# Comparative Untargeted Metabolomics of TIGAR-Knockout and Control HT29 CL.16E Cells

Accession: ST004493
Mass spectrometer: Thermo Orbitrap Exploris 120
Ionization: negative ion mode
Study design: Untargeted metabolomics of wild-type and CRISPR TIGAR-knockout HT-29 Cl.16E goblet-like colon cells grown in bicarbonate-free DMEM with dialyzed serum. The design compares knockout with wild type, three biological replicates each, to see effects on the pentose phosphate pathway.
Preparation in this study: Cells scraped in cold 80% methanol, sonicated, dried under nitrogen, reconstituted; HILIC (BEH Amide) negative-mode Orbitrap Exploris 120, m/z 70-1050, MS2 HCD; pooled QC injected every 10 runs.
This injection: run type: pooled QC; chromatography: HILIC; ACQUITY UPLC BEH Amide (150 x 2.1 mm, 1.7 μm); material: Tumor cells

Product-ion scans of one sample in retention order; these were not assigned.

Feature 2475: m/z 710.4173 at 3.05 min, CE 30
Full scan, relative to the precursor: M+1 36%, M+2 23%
202.079:999 171.103:849 281.248:584 203.086:500 225.186:192 253.219:123 227.202:80 282.254:78 267.234:74 255.235:59 202.102:56 168.045:50

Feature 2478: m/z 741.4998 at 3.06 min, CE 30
227.202:999 253.218:619 255.233:602 228.205:245 254.221:211 256.237:146 281.249:78 202.079:58 168.043:55 224.070:42 225.187:41 690.507:40 452.278:40

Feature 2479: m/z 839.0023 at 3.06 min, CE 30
202.079:999 203.086:391 463.989:114 92.929:110 142.974:102 464.990:97 490.491:92 108.903:84 462.990:80 140.976:80 491.487:70 492.489:69 500.324:61 94.925:57

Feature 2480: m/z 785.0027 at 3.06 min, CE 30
202.079:999 203.087:489 281.250:130 255.235:119 92.928:79 463.986:74 464.985:58 140.976:55 490.493:54 202.102:49 462.990:49 269.248:47 152.996:44 436.488:42

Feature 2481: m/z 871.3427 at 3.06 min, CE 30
202.079:999 203.086:518 110.899:106 92.928:92 488.493:67 202.102:64 409.322:60 489.489:53 137.942:48 281.252:48 140.976:46 193.980:41

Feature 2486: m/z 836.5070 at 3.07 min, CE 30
202.079:999 203.086:448 142.973:155 489.490:153 488.489:142 461.994:130 140.977:124 436.490:103 515.995:99 462.992:97 490.491:90 195.978:88 497.662:85 498.327:84

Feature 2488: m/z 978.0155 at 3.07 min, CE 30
202.079:999 203.087:484 426.322:424 444.655:406 426.988:310 445.321:292 443.991:210 425.657:197 407.986:189 461.654:180 462.990:179 427.653:167 409.987:156 443.325:155

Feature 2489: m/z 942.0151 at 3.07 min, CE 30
202.079:999 203.087:475 515.997:108 515.325:91 568.993:79 516.660:72 551.994:65 549.999:64 550.668:62 586.659:61 551.329:57 586.000:56 140.977:55 496.326:55

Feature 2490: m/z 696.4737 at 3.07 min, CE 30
202.079:999 253.217:922 203.086:481 356.982:103 254.221:94 171.103:94 355.983:81 410.266:81 142.973:80 281.248:76 354.983:72 410.985:65 409.986:65 89.970:60

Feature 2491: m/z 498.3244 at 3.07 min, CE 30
202.079:999 203.086:488 193.979:72 195.976:68 140.976:58 142.973:44 248.979:40 301.980:40

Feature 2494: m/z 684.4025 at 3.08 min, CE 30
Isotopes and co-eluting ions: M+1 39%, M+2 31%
171.103:999 255.233:475 202.079:418 203.086:202 253.217:118 172.106:81 480.309:63 634.410:53

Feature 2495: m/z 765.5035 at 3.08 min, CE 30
253.217:999 255.233:346 281.249:123 202.079:107 227.202:86 254.221:62 203.087:47 716.524:46

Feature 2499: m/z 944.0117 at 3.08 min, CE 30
202.079:999 203.086:507 551.330:195 551.993:195 498.986:154 587.992:148 553.322:141 587.338:139 516.654:133 515.991:133 517.325:120 586.665:93 140.976:91 515.328:91

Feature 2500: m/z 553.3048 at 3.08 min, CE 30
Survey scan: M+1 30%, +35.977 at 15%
224.067:999 202.079:862 203.087:482 180.078:405 258.056:153 149.036:114 113.035:107 153.068:57 225.070:50 143.046:45 98.025:41 142.973:40

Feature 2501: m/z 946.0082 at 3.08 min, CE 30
202.079:999 203.086:541 517.324:120 552.663:108 517.987:108 553.324:97 570.994:92 516.659:84 498.994:79 499.661:75 569.666:68 553.993:67 551.997:57 588.658:54

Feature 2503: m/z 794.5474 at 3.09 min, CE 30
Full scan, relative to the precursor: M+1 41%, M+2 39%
281.249:999 255.233:396 253.217:298 282.252:146 254.221:73 279.233:51 202.079:45 256.236:42

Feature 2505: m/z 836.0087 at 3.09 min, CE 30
202.079:999 203.086:501 462.989:161 489.493:109 142.974:90 460.995:89 515.995:85 140.977:82 461.994:81 487.494:78 87.973:68 490.492:68 497.663:67 281.251:59

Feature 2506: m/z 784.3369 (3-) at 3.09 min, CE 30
202.079:999 203.086:674 281.251:134 255.233:95 498.991:90 282.254:67 355.984:60 267.235:58 489.497:56 464.993:53 582.745:51 1369.543:45 436.488:45 481.328:44

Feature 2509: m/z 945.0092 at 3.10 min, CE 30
202.079:999 203.087:495 551.993:242 552.657:180 517.324:165 516.659:157 587.992:138 499.651:131 553.326:126 515.995:125 553.993:124 498.992:124 500.324:118 498.322:109

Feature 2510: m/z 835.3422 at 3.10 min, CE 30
202.079:999 203.086:485 489.491:91 140.977:88 514.998:72 461.993:67 460.997:64 283.266:64 462.992:64 515.991:60 487.493:60 281.250:59 488.493:59 142.973:59

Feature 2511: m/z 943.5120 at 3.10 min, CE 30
202.079:999 203.086:502 551.995:243 551.326:212 515.999:124 515.325:120 516.661:107 534.327:105 587.999:99 552.662:99 604.999:88 497.661:88 499.657:84 587.332:81

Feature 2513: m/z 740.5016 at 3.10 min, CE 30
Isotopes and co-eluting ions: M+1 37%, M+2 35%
227.202:999 255.233:644 253.217:488 228.205:138 254.221:137 202.079:96 256.236:66 168.043:49 690.510:48 225.186:46 203.086:44 452.278:41

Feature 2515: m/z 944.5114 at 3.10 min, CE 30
202.079:999 203.086:444 552.663:227 553.321:202 551.327:167 515.992:154 516.658:145 551.993:141 553.994:129 517.993:110 533.663:99 588.662:97 569.662:88 500.326:88

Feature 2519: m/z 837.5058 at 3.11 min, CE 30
202.079:999 203.086:554 463.988:144 140.976:138 490.490:132 142.973:116 489.492:106 488.493:98 491.488:94 499.658:82 498.990:80 464.987:78 517.992:77 462.992:77

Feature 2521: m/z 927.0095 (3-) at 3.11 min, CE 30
202.079:999 203.087:776 444.653:64 779.590:59 2531.291:56 449.571:54 573.556:49 377.270:48 428.990:47 353.817:47 231.620:47

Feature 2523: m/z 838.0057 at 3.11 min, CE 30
202.079:999 462.988:669 142.973:558 463.988:552 489.490:534 140.976:498 203.086:478 490.490:468 464.986:409 516.991:366 491.488:349 461.990:343 488.493:292 498.991:292

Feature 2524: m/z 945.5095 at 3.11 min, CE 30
202.079:999 203.086:550 553.325:132 517.323:132 553.986:113 499.659:105 587.996:100 552.659:97 518.655:91 589.326:87 517.989:82 551.994:77 588.664:73 552.987:73

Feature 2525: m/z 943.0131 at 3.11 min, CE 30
202.079:999 203.086:443 551.323:130 587.331:116 550.664:112 515.998:101 551.995:98 552.659:90 533.663:90 587.992:85 498.328:84 534.329:79 515.330:78 426.989:77

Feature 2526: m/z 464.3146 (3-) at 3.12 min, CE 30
464.314:999 202.079:736 203.087:401 196.038:161 195.976:62 197.972:41 792.603:32 460.492:30 1266.795:29

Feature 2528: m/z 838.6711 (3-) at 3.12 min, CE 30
202.079:999 428.319:753 409.985:728 428.984:674 203.086:656 410.651:615 517.991:596 427.652:545 516.987:483 498.989:431 411.317:405 515.994:383 409.319:376 426.988:374

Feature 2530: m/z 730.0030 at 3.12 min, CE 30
202.079:999 203.087:552 281.249:92 253.218:68 202.101:47 255.231:47 142.974:42

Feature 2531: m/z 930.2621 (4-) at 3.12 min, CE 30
202.079:999 203.086:799 640.335:133 588.667:116 624.660:99 640.997:97 657.338:96 587.338:94 587.999:91 586.663:88 605.668:87 658.669:86 642.998:79 694.660:79

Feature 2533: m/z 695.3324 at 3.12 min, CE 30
202.079:999 203.086:474 356.982:393 355.984:300 140.976:275 142.973:264 354.986:245 409.987:204 357.981:185 437.487:156 436.487:152 171.103:146 410.982:142 408.987:139

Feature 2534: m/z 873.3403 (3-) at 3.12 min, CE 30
202.079:999 203.086:766 427.657:87 426.991:78 428.317:74 445.987:72 444.656:72 463.656:66 409.990:63 445.326:58 201.071:54 202.102:51 409.321:46 446.653:41

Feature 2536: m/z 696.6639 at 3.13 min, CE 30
202.079:999 203.086:461 171.103:55 355.984:45 142.973:41

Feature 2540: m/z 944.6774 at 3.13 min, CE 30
202.079:999 203.086:571 551.995:117 552.664:106 517.989:93 498.991:90 498.330:76 515.996:67 553.991:66 587.997:65 516.662:65 517.324:62 500.325:60 551.326:54

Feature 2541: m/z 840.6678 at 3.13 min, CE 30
202.079:999 203.086:514 142.973:42

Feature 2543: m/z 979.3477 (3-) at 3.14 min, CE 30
498.324:999 202.079:934 498.989:863 497.659:803 499.656:766 203.086:708 480.657:571 481.322:495 479.990:439 481.989:372 500.322:309 496.991:303 462.989:278 445.323:212

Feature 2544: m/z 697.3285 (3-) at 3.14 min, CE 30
202.079:999 203.087:591 171.104:47 384.484:44 409.986:43

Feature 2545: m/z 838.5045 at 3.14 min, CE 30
202.079:999 203.086:472 462.991:100 142.973:85 463.989:73 464.989:71 140.977:71 490.491:57 409.989:53 517.994:51 491.490:49 489.492:49 499.659:47

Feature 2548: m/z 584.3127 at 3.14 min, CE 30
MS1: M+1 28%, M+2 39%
281.249:999 202.079:178 282.252:108 203.086:97 168.043:62 270.075:49

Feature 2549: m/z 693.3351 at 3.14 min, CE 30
202.079:999 203.086:484 354.986:48

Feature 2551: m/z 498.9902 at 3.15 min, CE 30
202.079:999 203.086:494 303.233:50 140.976:49

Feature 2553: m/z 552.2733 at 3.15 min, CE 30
202.079:999 203.086:473 327.233:294 224.068:258 140.012:228 283.243:211 196.038:143 140.975:143 142.973:130 70.946:121 193.979:115 242.044:108 180.078:92 195.976:91

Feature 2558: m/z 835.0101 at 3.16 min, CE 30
202.079:999 203.086:497 140.976:358 462.989:347 460.992:296 461.990:271 488.492:265 283.264:233 489.490:203 487.494:199 514.994:170 142.973:168 434.487:154 463.988:151

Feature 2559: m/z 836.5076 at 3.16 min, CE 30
202.079:999 203.086:554 140.976:80 489.491:76 515.991:76 461.991:70 462.992:68 142.974:62 516.995:48 488.494:46 498.329:44

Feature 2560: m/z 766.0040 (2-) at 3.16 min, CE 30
202.079:999 253.217:785 203.086:598 255.232:337 716.524:155 281.247:108 227.203:61 202.055:54 435.484:53 480.310:49

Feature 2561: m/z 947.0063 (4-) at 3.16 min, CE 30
202.079:999 203.086:741 695.337:105 643.661:99 696.002:94 202.056:86 697.336:86 696.671:81 661.336:80 643.002:74 202.102:72 660.672:70 644.327:69 679.670:68

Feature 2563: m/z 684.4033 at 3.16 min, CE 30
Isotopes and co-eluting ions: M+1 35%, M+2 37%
171.103:999 255.233:439 202.079:262 203.086:132 253.217:110 172.106:74 480.310:62 256.236:55 634.406:50 168.043:46

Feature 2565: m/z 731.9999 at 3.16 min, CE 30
202.079:999 203.086:472 255.234:62

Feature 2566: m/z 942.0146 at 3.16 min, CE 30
202.079:999 203.086:457 550.666:64 587.333:46

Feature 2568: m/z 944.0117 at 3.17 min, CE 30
202.079:999 551.993:573 203.086:547 515.992:530 516.658:524 551.329:487 552.660:486 517.323:459 498.990:454 515.327:420 498.324:412 587.994:407 553.323:380 534.325:334

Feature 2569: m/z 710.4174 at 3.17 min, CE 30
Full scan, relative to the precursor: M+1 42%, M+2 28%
202.079:999 281.249:926 171.103:582 203.086:510 282.252:113 253.217:84 199.134:45 396.181:43

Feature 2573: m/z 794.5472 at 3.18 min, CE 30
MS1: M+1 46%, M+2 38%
281.249:999 255.233:405 202.079:293 253.217:261 203.086:146 282.252:145 254.220:66 480.308:49 279.233:45 256.236:45 744.557:43 168.043:42

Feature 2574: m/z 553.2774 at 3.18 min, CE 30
202.079:999 203.086:475 329.249:204 140.012:140 327.232:80 283.244:63 242.043:63 196.039:59

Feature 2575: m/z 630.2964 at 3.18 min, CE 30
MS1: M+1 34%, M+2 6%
202.079:999 203.086:517 327.233:70 283.243:41

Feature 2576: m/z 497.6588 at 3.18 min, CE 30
202.079:999 203.086:536

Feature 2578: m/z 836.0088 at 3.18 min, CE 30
202.079:999 203.086:442 462.989:427 140.976:400 461.990:389 488.492:372 142.973:321 489.490:317 490.490:306 460.992:300 463.986:284 515.993:250 497.660:209 487.495:195

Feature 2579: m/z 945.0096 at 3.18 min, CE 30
202.079:999 203.086:509 552.662:109 498.990:83 553.326:74 515.993:67 551.996:67 570.331:64 606.331:56 535.656:52 517.998:52 587.996:51 551.331:50 517.332:50

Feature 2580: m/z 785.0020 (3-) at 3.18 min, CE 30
202.079:999 203.086:611 255.234:74 734.539:58 201.071:44 462.989:42 461.994:40
